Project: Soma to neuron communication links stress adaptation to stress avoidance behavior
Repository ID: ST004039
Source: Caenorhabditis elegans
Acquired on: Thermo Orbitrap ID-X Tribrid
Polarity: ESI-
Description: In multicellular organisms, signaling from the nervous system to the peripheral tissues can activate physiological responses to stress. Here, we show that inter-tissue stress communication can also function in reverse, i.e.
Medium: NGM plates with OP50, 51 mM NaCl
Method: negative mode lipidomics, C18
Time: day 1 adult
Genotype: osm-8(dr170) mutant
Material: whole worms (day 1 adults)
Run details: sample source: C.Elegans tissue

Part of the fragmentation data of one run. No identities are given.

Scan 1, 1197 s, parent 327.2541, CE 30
| m/z | rel. int. |
|---|---|
| 59.0139 | 81 |
| 61.9884 | 27 |
| 171.1567 | 30 |
| 309.2470 | 28 |
| 327.2562 | 100 |

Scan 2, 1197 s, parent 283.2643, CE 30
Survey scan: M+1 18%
| m/z | rel. int. |
|---|---|
| 283.1979 | 1 |
| 283.2644 | 100 |
| 283.3469 | 1 |

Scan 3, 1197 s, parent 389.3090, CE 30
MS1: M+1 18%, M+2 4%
| m/z | rel. int. |
|---|---|
| 59.0138 | 100 |
| 369.2839 | 2 |

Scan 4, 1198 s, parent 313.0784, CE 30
| m/z | rel. int. |
|---|---|
| 59.0139 | 39 |
| 91.0220 | 100 |
| 147.9822 | 10 |

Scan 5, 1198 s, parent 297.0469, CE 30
| m/z | rel. int. |
|---|---|
| 87.0087 | 86 |
| 121.0296 | 100 |
| 172.9350 | 55 |

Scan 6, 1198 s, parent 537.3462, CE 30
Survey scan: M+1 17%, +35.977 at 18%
| m/z | rel. int. |
|---|---|
| 59.0139 | 100 |
| 61.9883 | 44 |
| 285.9943 | 30 |
| 477.3255 | 73 |

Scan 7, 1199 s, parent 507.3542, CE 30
| m/z | rel. int. |
|---|---|
| 59.0139 | 100 |
| 70.7655 | 21 |
| 82.6918 | 20 |
| 110.3908 | 27 |
| 124.7642 | 22 |
| 397.6606 | 23 |

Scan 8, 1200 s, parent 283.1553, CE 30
| m/z | rel. int. |
|---|---|
| 201.0253 | 100 |

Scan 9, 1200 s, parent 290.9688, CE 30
| m/z | rel. int. |
|---|---|
| 59.0138 | 18 |
| 61.9883 | 100 |
| 78.8104 | 6 |
| 85.7854 | 7 |
| 120.8049 | 6 |
| 127.0012 | 10 |

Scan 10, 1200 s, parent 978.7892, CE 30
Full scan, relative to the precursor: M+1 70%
| m/z | rel. int. |
|---|---|
| 125.8630 | 9 |
| 265.2188 | 28 |
| 267.2327 | 22 |
| 279.2338 | 100 |
| 978.7859 | 27 |

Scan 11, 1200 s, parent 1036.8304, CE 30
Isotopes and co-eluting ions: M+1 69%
| m/z | rel. int. |
|---|---|
| 149.9721 | 25 |
| 155.8931 | 24 |
| 170.8831 | 24 |
| 236.8943 | 22 |
| 266.2912 | 26 |
| 267.2332 | 40 |
| 281.2450 | 43 |
| 295.2662 | 100 |
| 305.2496 | 43 |
| 1036.8282 | 80 |

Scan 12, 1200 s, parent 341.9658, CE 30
| m/z | rel. int. |
|---|---|
| 51.9226 | 12 |
| 59.0139 | 18 |
| 68.9959 | 23 |
| 112.9856 | 100 |
| 129.8762 | 14 |
| 154.0175 | 15 |
| 238.8585 | 16 |
| 280.2375 | 15 |

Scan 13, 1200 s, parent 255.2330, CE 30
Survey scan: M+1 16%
| m/z | rel. int. |
|---|---|
| 255.1230 | 1 |
| 255.1613 | 1 |
| 255.1992 | 5 |
| 255.2328 | 100 |
| 255.2869 | 1 |
| 255.3036 | 1 |

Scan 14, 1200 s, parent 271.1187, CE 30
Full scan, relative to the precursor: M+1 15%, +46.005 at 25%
| m/z | rel. int. |
|---|---|
| 56.9443 | 33 |
| 96.0903 | 31 |
| 271.1204 | 100 |

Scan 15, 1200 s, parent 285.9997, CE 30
| m/z | rel. int. |
|---|---|
| 59.0138 | 100 |
| 63.3558 | 13 |
| 63.8369 | 10 |
| 78.2001 | 12 |
| 78.8438 | 13 |
| 185.3020 | 13 |

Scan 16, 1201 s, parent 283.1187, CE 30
| m/z | rel. int. |
|---|---|
| 282.2532 | 1 |
| 283.1986 | 1 |
| 283.2643 | 100 |

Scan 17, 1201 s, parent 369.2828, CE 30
| m/z | rel. int. |
|---|---|
| 59.0139 | 28 |
| 67.9926 | 16 |
| 78.9197 | 15 |
| 86.8997 | 14 |
| 87.0088 | 17 |
| 99.0090 | 28 |
| 163.1440 | 15 |
| 287.9922 | 15 |
| 369.2827 | 100 |

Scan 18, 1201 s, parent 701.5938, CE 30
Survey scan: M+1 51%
| m/z | rel. int. |
|---|---|
| 101.8719 | 22 |
| 109.1051 | 18 |
| 250.1261 | 23 |
| 258.8744 | 20 |
| 413.7455 | 19 |
| 641.5662 | 100 |

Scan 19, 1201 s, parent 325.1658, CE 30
| m/z | rel. int. |
|---|---|
| 117.0767 | 100 |

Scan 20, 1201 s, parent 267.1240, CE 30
| m/z | rel. int. |
|---|---|
| 56.9661 | 89 |
| 71.5650 | 71 |
| 78.7646 | 90 |
| 86.6146 | 100 |
| 155.3915 | 87 |

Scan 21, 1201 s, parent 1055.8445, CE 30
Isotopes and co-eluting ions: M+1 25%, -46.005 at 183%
| m/z | rel. int. |
|---|---|
| 281.2480 | 100 |
| 282.2524 | 42 |
| 915.1355 | 11 |
| 1055.8423 | 49 |

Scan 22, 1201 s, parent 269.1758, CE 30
| m/z | rel. int. |
|---|---|
| 59.0138 | 89 |
| 96.0584 | 71 |
| 117.0035 | 66 |
| 269.1768 | 100 |

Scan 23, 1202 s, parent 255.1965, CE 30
| m/z | rel. int. |
|---|---|
| 255.1995 | 5 |
| 255.2328 | 100 |

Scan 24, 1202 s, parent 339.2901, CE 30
| m/z | rel. int. |
|---|---|
| 53.0140 | 19 |
| 62.9404 | 16 |
| 155.0727 | 20 |
| 339.2883 | 100 |

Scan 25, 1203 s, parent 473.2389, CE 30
| m/z | rel. int. |
|---|---|
| 59.0138 | 100 |
| 61.9393 | 20 |
| 262.1234 | 19 |
| 333.9286 | 19 |

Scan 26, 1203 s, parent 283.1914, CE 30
| m/z | rel. int. |
|---|---|
| 283.1986 | 1 |
| 283.2643 | 100 |

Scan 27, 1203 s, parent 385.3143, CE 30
| m/z | rel. int. |
|---|---|
| 59.0138 | 62 |
| 91.0212 | 42 |
| 107.9804 | 35 |
| 310.7029 | 33 |
| 369.2833 | 100 |
| 385.3117 | 48 |

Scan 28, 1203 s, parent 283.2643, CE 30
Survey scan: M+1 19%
| m/z | rel. int. |
|---|---|
| 283.1983 | 1 |
| 283.2644 | 100 |
| 283.3296 | 1 |
| 283.3465 | 1 |

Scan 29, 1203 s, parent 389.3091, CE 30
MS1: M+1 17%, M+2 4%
| m/z | rel. int. |
|---|---|
| 59.0138 | 100 |
| 369.2843 | 2 |

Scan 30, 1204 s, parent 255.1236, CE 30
| m/z | rel. int. |
|---|---|
| 173.0459 | 100 |

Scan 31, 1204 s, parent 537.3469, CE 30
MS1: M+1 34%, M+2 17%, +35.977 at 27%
| m/z | rel. int. |
|---|---|
| 59.0138 | 100 |
| 65.8537 | 29 |
| 142.6712 | 31 |
| 477.3255 | 80 |

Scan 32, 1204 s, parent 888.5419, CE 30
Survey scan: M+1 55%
| m/z | rel. int. |
|---|---|
| 98.8495 | 86 |
| 99.5662 | 100 |
| 141.4075 | 98 |
| 323.7480 | 87 |
| 480.2454 | 90 |

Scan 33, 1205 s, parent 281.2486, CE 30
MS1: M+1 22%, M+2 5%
| m/z | rel. int. |
|---|---|
| 116.9725 | 1 |
| 281.2486 | 100 |

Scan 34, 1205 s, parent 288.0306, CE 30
| m/z | rel. int. |
|---|---|
| 59.0138 | 100 |
| 185.9620 | 5 |
| 203.9731 | 11 |
| 227.9732 | 15 |
| 228.9807 | 4 |

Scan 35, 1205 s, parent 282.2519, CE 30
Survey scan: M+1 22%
| m/z | rel. int. |
|---|---|
| 59.0140 | 7 |
| 125.9579 | 6 |
| 144.8385 | 6 |
| 201.0260 | 6 |
| 282.2519 | 100 |

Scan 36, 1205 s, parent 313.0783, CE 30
| m/z | rel. int. |
|---|---|
| 59.0138 | 50 |
| 91.0219 | 100 |
| 94.0988 | 10 |
| 177.8295 | 11 |

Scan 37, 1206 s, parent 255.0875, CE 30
| m/z | rel. int. |
|---|---|
| 173.0456 | 100 |

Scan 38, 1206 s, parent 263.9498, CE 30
| m/z | rel. int. |
|---|---|
| 90.0634 | 82 |
| 91.9190 | 83 |
| 225.0918 | 100 |

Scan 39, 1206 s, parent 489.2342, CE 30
| m/z | rel. int. |
|---|---|
| 57.9226 | 64 |
| 59.0139 | 100 |
| 66.9031 | 60 |
| 87.0093 | 72 |
| 316.1913 | 81 |
| 426.6896 | 64 |
| 443.7547 | 69 |

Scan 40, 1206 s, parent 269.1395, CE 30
| m/z | rel. int. |
|---|---|
| 57.0358 | 100 |

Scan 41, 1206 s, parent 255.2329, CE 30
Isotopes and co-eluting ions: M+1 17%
| m/z | rel. int. |
|---|---|
| 173.0456 | 1 |
| 255.2328 | 100 |

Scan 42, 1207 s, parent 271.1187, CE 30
| m/z | rel. int. |
|---|---|
| 54.0692 | 20 |
| 59.0138 | 39 |
| 87.0087 | 38 |
| 183.1035 | 33 |
| 267.8227 | 19 |
| 271.1210 | 100 |

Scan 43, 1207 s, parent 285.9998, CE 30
| m/z | rel. int. |
|---|---|
| 59.0138 | 100 |
| 122.0338 | 13 |

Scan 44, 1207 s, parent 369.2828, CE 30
| m/z | rel. int. |
|---|---|
| 59.0138 | 14 |
| 61.9884 | 12 |
| 99.0087 | 19 |
| 230.0043 | 10 |
| 315.7193 | 12 |
| 360.4209 | 12 |
| 369.2845 | 100 |

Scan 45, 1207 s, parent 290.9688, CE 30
| m/z | rel. int. |
|---|---|
| 59.0138 | 15 |
| 61.9883 | 100 |
| 83.4560 | 5 |
| 98.0057 | 6 |
| 150.4989 | 5 |

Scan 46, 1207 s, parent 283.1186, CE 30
| m/z | rel. int. |
|---|---|
| 282.2527 | 1 |
| 283.1987 | 1 |
| 283.2643 | 100 |
| 283.3470 | 1 |

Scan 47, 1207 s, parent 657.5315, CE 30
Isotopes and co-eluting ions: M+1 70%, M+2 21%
| m/z | rel. int. |
|---|---|
| 77.9754 | 70 |
| 93.7001 | 100 |
| 94.3586 | 69 |
| 121.2074 | 72 |
| 164.0391 | 81 |
| 182.1923 | 71 |

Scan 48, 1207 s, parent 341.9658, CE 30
| m/z | rel. int. |
|---|---|
| 59.0139 | 18 |
| 61.9885 | 13 |
| 68.9959 | 23 |
| 100.0817 | 11 |
| 112.9855 | 100 |
| 336.7148 | 12 |

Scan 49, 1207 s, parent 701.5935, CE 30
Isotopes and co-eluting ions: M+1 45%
| m/z | rel. int. |
|---|---|
| 109.8203 | 15 |
| 641.5789 | 100 |

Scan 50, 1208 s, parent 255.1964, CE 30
| m/z | rel. int. |
|---|---|
| 173.0452 | 13 |
| 255.1997 | 100 |

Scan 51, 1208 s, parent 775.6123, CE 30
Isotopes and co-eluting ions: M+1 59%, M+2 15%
| m/z | rel. int. |
|---|---|
| 247.1531 | 7 |
| 305.2472 | 15 |
| 373.1733 | 8 |
| 715.5936 | 100 |
| 716.5949 | 23 |

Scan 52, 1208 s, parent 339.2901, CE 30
| m/z | rel. int. |
|---|---|
| 62.3984 | 11 |
| 65.2809 | 12 |
| 89.6271 | 12 |
| 99.5835 | 12 |
| 101.1762 | 13 |
| 102.7885 | 12 |
| 195.7547 | 11 |
| 269.3896 | 14 |
| 339.2879 | 100 |

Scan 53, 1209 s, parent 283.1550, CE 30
| m/z | rel. int. |
|---|---|
| 283.1976 | 1 |
| 283.2643 | 100 |

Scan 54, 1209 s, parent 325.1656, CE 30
| m/z | rel. int. |
|---|---|
| 324.9634 | 36 |
| 325.1770 | 58 |
| 325.2386 | 55 |
| 325.3137 | 100 |

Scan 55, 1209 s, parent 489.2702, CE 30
| m/z | rel. int. |
|---|---|
| 59.0140 | 100 |
| 76.6054 | 34 |
| 89.3626 | 32 |
| 104.4546 | 31 |
| 119.0326 | 37 |
| 122.6429 | 31 |
| 127.5586 | 38 |
| 258.5627 | 35 |

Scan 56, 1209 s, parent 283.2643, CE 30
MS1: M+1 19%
| m/z | rel. int. |
|---|---|
| 283.1981 | 1 |
| 283.2644 | 100 |
| 283.3466 | 1 |

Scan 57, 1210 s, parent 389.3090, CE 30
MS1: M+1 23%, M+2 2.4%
| m/z | rel. int. |
|---|---|
| 59.0138 | 100 |

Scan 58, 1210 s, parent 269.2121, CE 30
| m/z | rel. int. |
|---|---|
| 120.1606 | 11 |
| 269.2127 | 100 |

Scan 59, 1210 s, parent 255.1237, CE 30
| m/z | rel. int. |
|---|---|
| 255.1625 | 1 |
| 255.1995 | 5 |
| 255.2328 | 100 |

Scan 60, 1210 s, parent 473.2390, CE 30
| m/z | rel. int. |
|---|---|
| 59.0139 | 100 |
| 274.0281 | 21 |
| 342.0045 | 23 |
| 387.8714 | 23 |

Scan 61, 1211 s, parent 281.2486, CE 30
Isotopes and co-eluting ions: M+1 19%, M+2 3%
| m/z | rel. int. |
|---|---|
| 116.9726 | 1 |
| 281.2488 | 100 |

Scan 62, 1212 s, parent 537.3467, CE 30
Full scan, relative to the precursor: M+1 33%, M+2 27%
| m/z | rel. int. |
|---|---|
| 59.0137 | 100 |
| 118.9253 | 25 |
| 194.1779 | 26 |
| 247.8012 | 26 |
| 249.8968 | 37 |
| 477.3249 | 92 |

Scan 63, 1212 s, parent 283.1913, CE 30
| m/z | rel. int. |
|---|---|
| 283.1987 | 1 |
| 283.2643 | 100 |
| 283.3464 | 1 |

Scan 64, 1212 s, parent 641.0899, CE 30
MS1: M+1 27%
| m/z | rel. int. |
|---|---|
| 94.9977 | 84 |
| 164.9248 | 78 |
| 288.2069 | 85 |
| 302.3575 | 100 |
| 357.1903 | 79 |
| 567.7656 | 83 |
| 622.9927 | 84 |

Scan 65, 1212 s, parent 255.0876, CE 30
| m/z | rel. int. |
|---|---|
| 173.0462 | 100 |

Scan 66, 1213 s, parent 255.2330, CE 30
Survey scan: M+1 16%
| m/z | rel. int. |
|---|---|
| 255.1616 | 1 |
| 255.1995 | 5 |
| 255.2328 | 100 |
| 255.2869 | 1 |
| 255.3031 | 1 |

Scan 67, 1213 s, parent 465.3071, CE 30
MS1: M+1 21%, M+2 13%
| m/z | rel. int. |
|---|---|
| 59.0138 | 100 |
| 108.1909 | 6 |
| 405.2877 | 36 |

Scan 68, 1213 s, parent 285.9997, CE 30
| m/z | rel. int. |
|---|---|
| 59.0138 | 100 |
| 189.2314 | 11 |

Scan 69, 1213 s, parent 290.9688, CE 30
| m/z | rel. int. |
|---|---|
| 59.0138 | 7 |
| 61.9883 | 100 |
| 110.3405 | 4 |
| 130.4859 | 4 |

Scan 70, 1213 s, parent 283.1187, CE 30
| m/z | rel. int. |
|---|---|
| 282.2524 | 1 |
| 283.1989 | 1 |
| 283.2644 | 100 |

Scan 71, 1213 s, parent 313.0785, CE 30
| m/z | rel. int. |
|---|---|
| 59.0139 | 49 |
| 91.0220 | 100 |
| 143.0703 | 15 |
| 231.0875 | 15 |

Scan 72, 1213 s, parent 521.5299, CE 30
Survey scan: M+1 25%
| m/z | rel. int. |
|---|---|
| 112.9864 | 17 |
| 258.9612 | 16 |
| 363.8902 | 15 |
| 521.5314 | 100 |

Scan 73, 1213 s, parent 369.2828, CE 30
| m/z | rel. int. |
|---|---|
| 58.9511 | 9 |
| 59.0139 | 24 |
| 99.0093 | 24 |
| 369.2827 | 100 |

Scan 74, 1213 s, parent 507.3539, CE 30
| m/z | rel. int. |
|---|---|
| 59.0139 | 100 |
| 61.9883 | 46 |
| 87.0258 | 28 |
| 201.9224 | 29 |
| 297.1706 | 31 |

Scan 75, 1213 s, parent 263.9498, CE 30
| m/z | rel. int. |
|---|---|
| 89.3590 | 100 |
| 90.4504 | 86 |
| 186.7464 | 86 |

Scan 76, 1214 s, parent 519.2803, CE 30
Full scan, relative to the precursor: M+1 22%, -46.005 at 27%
| m/z | rel. int. |
|---|---|
| 59.0137 | 100 |
| 187.0034 | 53 |
| 428.6882 | 51 |
| 433.0047 | 56 |

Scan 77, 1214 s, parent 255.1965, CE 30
| m/z | rel. int. |
|---|---|
| 255.1995 | 5 |
| 255.2329 | 100 |

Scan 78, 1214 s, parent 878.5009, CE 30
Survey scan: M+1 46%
| m/z | rel. int. |
|---|---|
| 147.7625 | 100 |
| 439.7682 | 94 |

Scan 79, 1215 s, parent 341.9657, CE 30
| m/z | rel. int. |
|---|---|
| 59.0141 | 18 |
| 68.9958 | 22 |
| 83.0515 | 11 |
| 83.9783 | 10 |
| 112.9856 | 100 |

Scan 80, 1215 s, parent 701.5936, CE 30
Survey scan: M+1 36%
| m/z | rel. int. |
|---|---|
| 153.9464 | 15 |
| 198.8828 | 18 |
| 506.2644 | 17 |
| 510.5444 | 16 |
| 641.5780 | 100 |
| 642.5739 | 28 |

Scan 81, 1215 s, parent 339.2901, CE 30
| m/z | rel. int. |
|---|---|
| 59.0140 | 15 |
| 84.0274 | 13 |
| 84.9504 | 15 |
| 233.1131 | 14 |
| 339.2865 | 100 |

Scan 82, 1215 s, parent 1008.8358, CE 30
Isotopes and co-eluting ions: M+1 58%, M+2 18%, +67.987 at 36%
| m/z | rel. int. |
|---|---|
| 267.2342 | 13 |
| 281.2487 | 100 |
| 282.2538 | 42 |
| 295.2652 | 52 |
| 1008.8281 | 78 |

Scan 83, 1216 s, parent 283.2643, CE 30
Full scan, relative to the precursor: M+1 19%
| m/z | rel. int. |
|---|---|
| 283.1981 | 1 |
| 283.2643 | 100 |
| 283.3467 | 1 |

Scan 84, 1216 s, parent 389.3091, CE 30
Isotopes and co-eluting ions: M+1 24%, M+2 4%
| m/z | rel. int. |
|---|---|
| 59.0138 | 100 |

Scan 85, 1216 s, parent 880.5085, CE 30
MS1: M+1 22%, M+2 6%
| m/z | rel. int. |
|---|---|
| 98.2403 | 100 |
| 108.4202 | 91 |
| 123.3289 | 88 |
| 205.5295 | 99 |
| 555.1595 | 98 |

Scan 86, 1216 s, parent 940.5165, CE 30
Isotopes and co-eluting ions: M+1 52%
| m/z | rel. int. |
|---|---|
| 121.0295 | 100 |
| 134.5658 | 2 |
| 157.2041 | 2 |

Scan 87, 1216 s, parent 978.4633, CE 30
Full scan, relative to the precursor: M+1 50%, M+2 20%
| m/z | rel. int. |
|---|---|
| 139.3286 | 25 |
| 158.9759 | 100 |
| 188.0181 | 27 |
| 192.0394 | 27 |

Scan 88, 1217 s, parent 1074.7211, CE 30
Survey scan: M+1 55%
| m/z | rel. int. |
|---|---|
| 174.1475 | 11 |
| 194.8369 | 13 |
| 255.2330 | 100 |
| 369.7581 | 9 |

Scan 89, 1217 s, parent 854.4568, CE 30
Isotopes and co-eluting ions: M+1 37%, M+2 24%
| m/z | rel. int. |
|---|---|
| 132.7128 | 86 |
| 170.0105 | 87 |
| 292.5975 | 90 |
| 466.2559 | 100 |

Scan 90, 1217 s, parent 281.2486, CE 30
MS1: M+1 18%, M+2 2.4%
| m/z | rel. int. |
|---|---|
| 116.9725 | 1 |
| 281.2487 | 100 |

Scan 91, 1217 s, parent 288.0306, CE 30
| m/z | rel. int. |
|---|---|
| 59.0138 | 100 |
| 185.9622 | 6 |
| 203.9727 | 12 |
| 227.9731 | 16 |
| 228.9808 | 4 |
